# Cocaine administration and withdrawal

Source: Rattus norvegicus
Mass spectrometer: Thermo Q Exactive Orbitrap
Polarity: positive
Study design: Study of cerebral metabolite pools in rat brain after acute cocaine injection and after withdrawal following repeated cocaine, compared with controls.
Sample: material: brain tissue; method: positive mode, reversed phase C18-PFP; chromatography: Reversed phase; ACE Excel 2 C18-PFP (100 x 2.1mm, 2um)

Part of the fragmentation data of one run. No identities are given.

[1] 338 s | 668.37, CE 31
m/z|I(rel)
216.75|8
288.20|5
288.97|32
289.94|24
360.72|12
361.90|14
431.23|6
432.24|3
432.95|12
433.95|17
504.27|2
505.01|7
506.01|15
576.81|3
577.93|11
649.98|100

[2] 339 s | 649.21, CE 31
m/z|I(rel)
293.34|10
321.26|37
363.21|8
395.15|18
472.38|9
575.60|8
585.75|10
588.38|9
589.46|9
599.17|11
602.68|8
604.82|12
613.85|13
615.71|27
616.52|26
617.74|49
621.32|15
629.60|19
630.73|23
631.51|14
635.75|8
647.58|100

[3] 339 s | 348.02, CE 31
m/z|I(rel)
202.60|2
223.06|3
263.26|3
290.57|3
291.22|2
297.25|4
303.12|3
315.10|6
317.16|2
319.17|3
329.24|4
331.06|100
343.21|4

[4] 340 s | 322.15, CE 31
m/z|I(rel)
121.17|3
135.11|3
137.15|2
161.04|4
163.20|3
167.21|3
177.24|3
189.21|2
191.25|2
193.06|2
203.19|4
207.14|6
209.23|2
217.24|2
221.16|10
223.19|3
235.18|4
245.29|2
259.25|3
269.24|10
287.29|12
305.23|100

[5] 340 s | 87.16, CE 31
m/z|I(rel)
55.10|100
57.12|11
69.18|54

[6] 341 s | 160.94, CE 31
m/z|I(rel)
128.98|100
143.03|4

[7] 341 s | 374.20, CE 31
m/z|I(rel)
339.29|28
357.09|100

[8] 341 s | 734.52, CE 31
m/z|I(rel)
343.26|96
345.11|87
347.28|30
425.38|22
449.16|22
470.89|31
631.62|22
672.71|19
673.56|24
674.80|29
687.48|55
688.56|40
689.65|39
690.64|21
691.87|19
701.53|100
702.57|39
703.40|20
715.58|70
716.59|46
717.45|35
734.42|22

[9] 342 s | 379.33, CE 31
m/z|I(rel)
141.39|3
144.51|10
145.27|9
214.05|4
216.58|7
223.14|4
276.11|3
288.96|8
294.33|5
307.27|5
319.30|10
324.21|3
332.42|4
343.17|12
346.28|11
347.30|6
348.52|4
351.22|5
358.18|4
360.94|100
362.15|12
370.67|4

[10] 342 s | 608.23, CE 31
m/z|I(rel)
327.48|2
547.34|3
557.72|3
558.76|3
559.56|12
571.48|2
572.43|4
573.42|2
574.41|4
575.39|7
576.74|5
588.53|2
589.24|28
590.58|67
591.39|100

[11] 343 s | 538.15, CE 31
m/z|I(rel)
281.22|51
282.34|16
283.14|7
299.28|9
301.09|13
309.28|8
353.34|8
409.31|7
421.30|6
476.88|8
481.67|9
487.41|7
493.25|13
501.41|10
503.98|18
505.33|87
506.42|15
507.43|9
519.06|19
519.86|100
521.12|11
526.24|22

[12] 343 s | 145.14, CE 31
m/z|I(rel)
85.09|100
86.17|7
98.06|2
99.08|3
101.00|3
103.16|5
127.06|47

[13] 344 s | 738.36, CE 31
m/z|I(rel)
216.42|4
217.06|4
288.33|23
288.98|100
360.36|17
361.10|34
432.00|11
432.90|48
503.34|5
504.12|7
504.99|42
575.81|5
576.95|30
647.57|4
648.36|6
649.14|15
720.50|30
721.11|89

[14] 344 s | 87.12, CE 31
m/z|I(rel)
55.11|100
57.21|12
59.21|3
69.14|81
87.04|3

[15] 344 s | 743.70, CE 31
m/z|I(rel)
289.31|40
290.85|26
292.03|23
387.42|16
434.25|20
435.23|17
437.18|15
463.32|16
478.35|18
505.76|18
602.39|15
671.88|25
674.85|41
682.97|20
693.29|17
697.14|16
707.52|27
710.89|34
724.54|34
725.34|100
726.43|49
743.54|61

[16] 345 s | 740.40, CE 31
m/z|I(rel)
288.44|20
289.04|60
290.07|22
359.54|3
360.24|5
360.99|30
362.01|10
431.91|6
432.88|43
433.98|17
503.42|3
504.29|8
505.06|28
506.00|11
576.50|9
577.16|15
578.10|10
649.08|15
650.10|9
720.48|23
721.20|100
722.13|72

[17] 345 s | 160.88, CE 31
m/z|I(rel)
128.04|4
129.01|100
143.05|6

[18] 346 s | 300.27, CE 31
m/z|I(rel)
267.11|4
283.07|100

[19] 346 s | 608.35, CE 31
m/z|I(rel)
558.75|3
559.54|10
574.66|2
575.34|3
576.50|2
588.71|3
589.52|7
590.51|26
591.34|100

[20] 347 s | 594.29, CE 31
m/z|I(rel)
216.41|8
217.06|4
288.88|63
309.39|5
310.49|3
360.27|6
361.05|15
430.96|2
432.18|5
433.00|20
504.31|4
504.94|8
535.12|4
559.46|2
560.56|5
561.44|15
562.47|6
563.38|2
575.56|4
576.42|16
577.06|100

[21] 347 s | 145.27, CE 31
m/z|I(rel)
85.11|100
86.11|7
99.06|4
101.06|3
103.16|5
127.05|54

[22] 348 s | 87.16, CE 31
m/z|I(rel)
55.09|100
57.14|10
69.08|44
87.18|2

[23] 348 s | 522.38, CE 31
m/z|I(rel)
216.23|9
216.95|7
288.35|9
289.07|41
358.74|2
360.11|2
360.96|14
432.94|12
465.10|2
477.14|3
489.31|9
490.36|3
491.22|3
503.31|9
504.40|23
505.01|100
522.67|10

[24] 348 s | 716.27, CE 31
m/z|I(rel)
477.23|3
575.47|100
642.59|3
651.33|3
655.29|2
683.18|12
685.44|3
697.46|7
698.37|2
699.00|2
700.07|2

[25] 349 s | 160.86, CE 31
m/z|I(rel)
128.15|3
129.04|100
143.12|5

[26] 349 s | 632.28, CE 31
m/z|I(rel)
307.06|6
311.22|6
361.25|6
393.28|100
394.27|22
395.26|84
409.90|8
410.60|16
412.76|22
429.46|6
515.45|5
575.47|5
585.36|6
597.50|8
598.84|14
599.54|63
600.57|31
601.52|8
612.88|7
613.54|10
614.58|9
617.45|14

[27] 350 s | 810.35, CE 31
m/z|I(rel)
288.84|100
296.31|2
359.08|2
360.39|16
361.04|33
431.56|4
432.79|50
503.54|7
504.34|15
505.07|38
551.29|4
552.41|13
575.87|8
576.99|33
648.17|7
649.08|22
720.43|7
721.18|7
751.53|6
773.48|3
792.27|7
793.16|78

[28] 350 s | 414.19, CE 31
m/z|I(rel)
188.97|20
295.30|53
301.15|100
302.29|13
313.21|12
321.46|19
337.13|12
339.29|16
353.03|17
354.86|16
367.24|29
369.28|38
371.28|82
381.14|64
383.23|33
384.16|16
385.10|25
387.43|17
389.37|22
395.42|28
396.46|20
398.66|16

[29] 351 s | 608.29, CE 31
m/z|I(rel)
285.27|3
286.24|3
313.35|2
323.38|2
325.33|13
339.29|12
340.40|12
351.23|2
546.80|5
547.52|9
548.40|3
557.61|4
558.47|3
572.25|9
574.67|6
575.37|43
576.35|7
588.73|9
589.54|30
590.27|100
591.19|13
592.49|7

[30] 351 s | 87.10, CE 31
m/z|I(rel)
55.15|100
57.12|11
69.14|43

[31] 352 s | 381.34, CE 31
m/z|I(rel)
126.39|24
135.08|48
164.86|23
269.34|24
272.75|28
273.36|32
288.52|30
289.33|51
299.50|38
305.70|46
309.08|31
312.22|38
321.03|64
339.32|100
344.80|33
345.53|25
348.44|56
349.28|47
350.22|53
363.00|91
367.01|35
371.39|31

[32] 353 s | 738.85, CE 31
m/z|I(rel)
288.83|33
345.21|15
347.24|9
360.62|13
431.86|14
432.98|19
504.50|10
576.23|12
577.00|10
597.57|16
671.51|10
674.35|10
676.91|12
691.12|13
693.26|19
694.94|27
696.42|11
705.37|19
706.53|15
707.55|13
719.44|26
721.07|100

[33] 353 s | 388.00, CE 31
m/z|I(rel)
247.34|10
293.10|10
296.44|23
312.92|18
326.88|71
328.04|20
331.18|13
341.28|33
342.20|12
342.89|16
345.08|22
355.11|79
356.11|24
357.06|42
359.02|100
360.26|19
361.12|11
369.18|21
370.31|44
371.21|58
379.31|10
388.37|17

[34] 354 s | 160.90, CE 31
m/z|I(rel)
128.17|4
129.10|100
143.07|4

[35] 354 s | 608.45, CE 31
m/z|I(rel)
337.15|3
549.41|3
551.45|2
558.89|3
559.50|10
575.41|4
589.42|5
590.51|30
591.24|100

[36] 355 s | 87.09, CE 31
m/z|I(rel)
55.13|100
57.11|9
69.15|54

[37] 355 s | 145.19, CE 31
m/z|I(rel)
85.12|100
86.09|6
99.09|4
101.08|3
103.04|5
127.04|57

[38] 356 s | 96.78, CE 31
m/z|I(rel)
54.97|100
67.23|12
68.12|10
69.12|63

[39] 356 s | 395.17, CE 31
m/z|I(rel)
153.09|100
264.23|6
264.88|20

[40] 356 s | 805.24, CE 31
m/z|I(rel)
409.01|31
541.11|31
551.49|42
650.50|53
659.22|38
660.33|26
690.43|31
698.66|28
703.07|34
729.31|28
733.98|29
743.53|100
744.89|48
759.10|62
762.00|39
771.52|63
773.89|53
776.28|47
785.95|82
786.82|59
787.44|66
789.25|53

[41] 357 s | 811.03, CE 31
m/z|I(rel)
417.28|100

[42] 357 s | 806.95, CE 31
m/z|I(rel)
264.46|36
467.41|21
481.61|21
524.48|36
526.23|25
608.65|43
609.69|59
626.55|37
661.81|100
706.09|21
725.05|24
745.03|34
747.27|44
759.50|21
773.81|29
779.22|32
787.61|67
788.44|44
789.43|26
790.07|47
798.62|22
805.25|30

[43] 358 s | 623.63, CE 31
m/z|I(rel)
314.27|5
370.28|20
426.35|100
453.16|2
475.22|3
514.97|2
587.22|4

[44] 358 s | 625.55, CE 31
m/z|I(rel)
314.23|3
315.28|7
316.14|3
370.53|14
371.36|16
372.24|10
425.93|4
426.60|66
427.38|100
428.33|45
455.05|2
477.20|3
517.04|2
587.20|2
589.18|4

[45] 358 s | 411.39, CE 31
m/z|I(rel)
257.16|8
309.28|6
314.44|7
323.11|12
326.32|12
349.76|8
350.87|100
355.18|7
366.00|15
367.08|28
368.99|9
377.31|6
378.38|14
379.42|18
380.13|6
380.79|6
383.10|20
384.06|9
391.84|7
392.74|18
393.65|16
397.93|9

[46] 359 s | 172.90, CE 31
m/z|I(rel)
141.09|100

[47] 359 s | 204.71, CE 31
m/z|I(rel)
84.07|7
122.18|4
126.18|3
145.06|2
149.01|4
154.15|6
158.10|6
159.07|6
160.01|26
160.97|100
162.08|5
163.17|7
169.13|3
170.09|12
171.89|16
173.04|12
176.65|9
177.40|2
179.06|15
186.09|25
187.22|33
188.14|2

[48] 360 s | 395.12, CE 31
m/z|I(rel)
153.04|100
264.19|6
264.91|27
364.79|3

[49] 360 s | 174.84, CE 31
m/z|I(rel)
142.16|4
143.07|100

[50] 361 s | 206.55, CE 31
m/z|I(rel)
123.14|4
141.26|4
145.17|5
147.10|4
151.19|9
160.28|4
161.04|13
161.99|11
163.10|14
164.21|5
165.11|5
174.01|100
175.08|11
176.94|27
178.14|9
179.13|36
187.51|4
188.20|21
189.10|21
191.22|8
192.04|7
195.06|6

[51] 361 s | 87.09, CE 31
m/z|I(rel)
55.16|100
57.19|8
69.18|45

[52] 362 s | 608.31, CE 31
m/z|I(rel)
557.42|2
558.66|4
559.60|11
573.47|17
574.71|4
575.49|3
576.56|3
589.30|9
590.24|46
591.18|100

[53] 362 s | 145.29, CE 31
m/z|I(rel)
85.10|100
86.09|6
100.97|12
103.10|4
127.09|41

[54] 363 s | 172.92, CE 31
m/z|I(rel)
141.10|100

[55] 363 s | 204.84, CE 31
m/z|I(rel)
84.22|3
126.19|3
128.96|3
145.23|3
149.17|3
154.07|3
158.19|6
159.18|6
160.10|11
161.01|100
162.10|5
163.18|3
169.02|7
170.09|24
172.05|8
173.09|14
177.10|6
178.43|5
179.11|17
186.09|33
187.10|87
187.99|6

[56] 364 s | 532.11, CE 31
m/z|I(rel)
343.77|4
387.63|6
411.24|4
470.71|7
472.28|4
473.26|4
483.61|4
485.20|8
487.10|10
488.26|5
489.13|4
499.32|13
500.32|9
501.49|4
502.69|8
503.35|11
505.21|4
512.85|4
513.46|13
514.49|19
515.21|100
517.46|4

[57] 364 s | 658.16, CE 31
m/z|I(rel)
345.12|37
347.26|40
439.33|100
596.71|50
607.47|35
610.92|50
611.94|31
612.96|46
614.40|40
615.48|32
623.63|29
624.49|66
625.16|95
626.27|34
627.46|34
628.85|28
638.62|77
639.42|98
640.35|78
641.36|59
644.29|37
647.66|38

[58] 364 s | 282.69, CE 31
m/z|I(rel)
153.17|20
211.07|9
222.48|8
223.23|9
225.14|7
232.78|7
236.05|13
237.05|23
238.07|7
238.96|17
239.97|6
247.33|16
249.98|42
251.03|59
252.05|6
253.98|7
255.03|11
264.22|34
265.07|100
266.09|8
267.05|15
267.94|7

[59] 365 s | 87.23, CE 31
m/z|I(rel)
55.10|100
57.14|9
69.12|56

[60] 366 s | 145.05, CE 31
m/z|I(rel)
85.12|100
86.10|6
100.98|5
103.17|5
127.08|47

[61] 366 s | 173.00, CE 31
m/z|I(rel)
140.97|100

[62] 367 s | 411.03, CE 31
m/z|I(rel)
153.11|77
154.15|58
269.38|19
320.97|20
323.37|24
339.17|19
347.50|33
348.92|79
350.08|100
351.10|94
364.10|30
365.12|56
366.23|36
367.46|36
378.31|80
379.16|65
380.86|20
383.08|28
392.25|61
393.31|91
394.32|19
395.40|26

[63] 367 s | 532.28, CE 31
m/z|I(rel)
248.97|4
328.10|6
400.62|4
461.21|5
467.19|7
469.27|20
471.08|8
472.03|6
481.35|7
483.35|6
485.29|6
486.36|7
487.13|7
499.15|22
500.27|9
501.23|4
503.17|12
504.16|5
513.14|12
514.26|22
515.06|100
522.73|4
